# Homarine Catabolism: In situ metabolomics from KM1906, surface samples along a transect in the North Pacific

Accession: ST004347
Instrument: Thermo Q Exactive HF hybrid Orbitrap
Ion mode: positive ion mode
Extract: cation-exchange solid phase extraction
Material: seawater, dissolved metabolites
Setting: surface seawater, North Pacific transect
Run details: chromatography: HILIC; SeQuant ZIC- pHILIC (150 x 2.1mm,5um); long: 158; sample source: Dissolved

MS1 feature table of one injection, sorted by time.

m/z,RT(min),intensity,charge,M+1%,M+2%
416.847,12.98,2.4e4,-,-,-
438.830,12.98,2.3e4,-,-,-
480.862,12.98,2.2e4,-,-,-
362.929,12.98,1.5e4,-,-,-
557.841,12.98,1.5e4,-,-,-
280.900,12.99,2.9e4,-,-,-
124.041,12.99,2.0e4,-,-,-
129.957,12.99,2.0e4,-,-,-
105.070,12.99,1.8e4,-,-,-
178.123,12.99,1.8e4,-,-,-
179.010,12.99,1.6e4,-,-,-
139.050,12.99,1.6e4,-,-,-
435.951,12.99,1.5e4,-,-,-
316.955,13.01,2.4e4,-,-,-
294.877,13.01,1.7e4,-,-,-
314.886,13.02,2.3e4,-,-,-
360.852,13.02,1.9e4,-,-,-
423.903,13.02,1.7e4,-,-,-
296.918,13.05,2.1e4,-,-,-
136.950,13.07,3.5e4,-,-,-
375.887,13.07,2.0e4,-,-,-
108.056,13.07,1.6e4,-,-,-
275.928,13.09,4.6e4,-,-,-
186.944,13.09,2.7e4,-,-,-
460.855,13.09,1.8e4,-,-,-
244.933,13.09,1.7e4,-,-,-
212.033,13.09,1.6e4,-,-,-
203.956,13.10,6.7e4,-,-,-
174.113,13.10,1.5e4,-,-,-
502.881,13.12,2.2e4,-,-,-
333.056,13.12,1.6e4,-,-,-
72.045,13.12,1.5e4,-,-,-
304.900,13.13,4.0e4,-,-,-
369.135,13.13,1.6e4,-,-,-
92.071,13.13,1.6e4,-,-,-
212.936,13.13,1.5e4,-,-,-
356.280,13.13,1.5e4,-,-,-
164.981,13.13,1.5e4,-,-,-
279.903,13.16,2.9e4,-,-,-
556.842,13.16,2.3e4,-,-,-
127.087,13.16,1.7e4,-,-,-
210.197,13.16,1.6e4,-,-,-
574.853,13.18,1.7e4,-,-,-
188.128,13.18,1.7e4,-,-,-
660.817,13.18,1.5e4,-,-,-
78.956,13.20,3.6e4,-,-,-
117.103,13.20,1.6e4,-,-,-
322.867,13.21,2.1e4,-,-,-
360.181,13.21,1.7e4,-,-,-
596.879,13.21,1.7e4,-,-,-
76.076,13.21,1.6e4,-,-,-
278.202,13.21,1.5e4,-,-,-
191.988,13.23,1.9e4,-,-,-
401.887,13.24,6.1e4,-,-,-
500.890,13.24,1.5e4,-,-,-
101.079,13.24,1.5e4,-,-,-
122.007,13.26,3.3e4,-,-,-
475.893,13.26,3.0e4,-,-,-
307.150,13.26,1.7e4,-,-,-
198.950,13.26,1.5e4,-,-,-
553.871,13.27,1.7e4,-,-,-
143.011,13.27,1.5e4,-,-,-
479.864,13.29,3.6e4,-,-,-
476.891,13.29,2.2e4,-,-,-
202.933,13.29,2.2e4,-,-,-
128.082,13.31,1.5e4,-,-,-
124.041,13.32,1.9e4,-,-,-
106.972,13.32,1.9e4,-,-,-
187.083,13.35,1.6e4,-,-,-
129.091,13.35,1.6e4,-,-,-
375.938,13.35,1.5e4,-,-,-
468.942,13.37,1.8e4,-,-,-
77.039,13.38,2.8e4,-,-,-
375.037,13.38,1.6e4,-,-,-
382.877,13.41,6.9e4,-,-,-
399.891,13.41,6.8e4,-,-,-
473.897,13.41,2.6e4,-,-,-
362.929,13.41,2.1e4,-,-,-
116.082,13.41,1.5e4,-,-,-
244.947,13.45,1.8e4,-,-,-
506.853,13.45,1.6e4,-,-,-
153.127,13.45,1.5e4,-,-,-
202.180,13.46,1.6e4,-,-,-
181.011,13.46,1.5e4,-,-,-
218.009,13.48,2.1e4,-,-,-
200.982,13.49,5.3e4,-,-,-
222.964,13.51,4.6e4,-,-,-
274.931,13.51,1.6e4,-,-,-
500.891,13.53,1.8e4,-,-,-
357.973,13.54,1.8e4,-,-,-
147.080,13.54,1.6e4,-,-,-
477.869,13.56,1.6e4,-,-,-
397.916,13.57,4.5e4,-,-,-
363.002,13.57,1.9e4,-,-,-
600.850,13.60,1.8e4,-,-,-
582.839,13.62,2.3e4,-,-,-
344.892,13.62,2.0e4,-,-,-
422.870,13.64,4.9e4,-,-,-
457.880,13.64,3.2e4,-,-,-
393.958,13.64,2.2e4,-,-,-
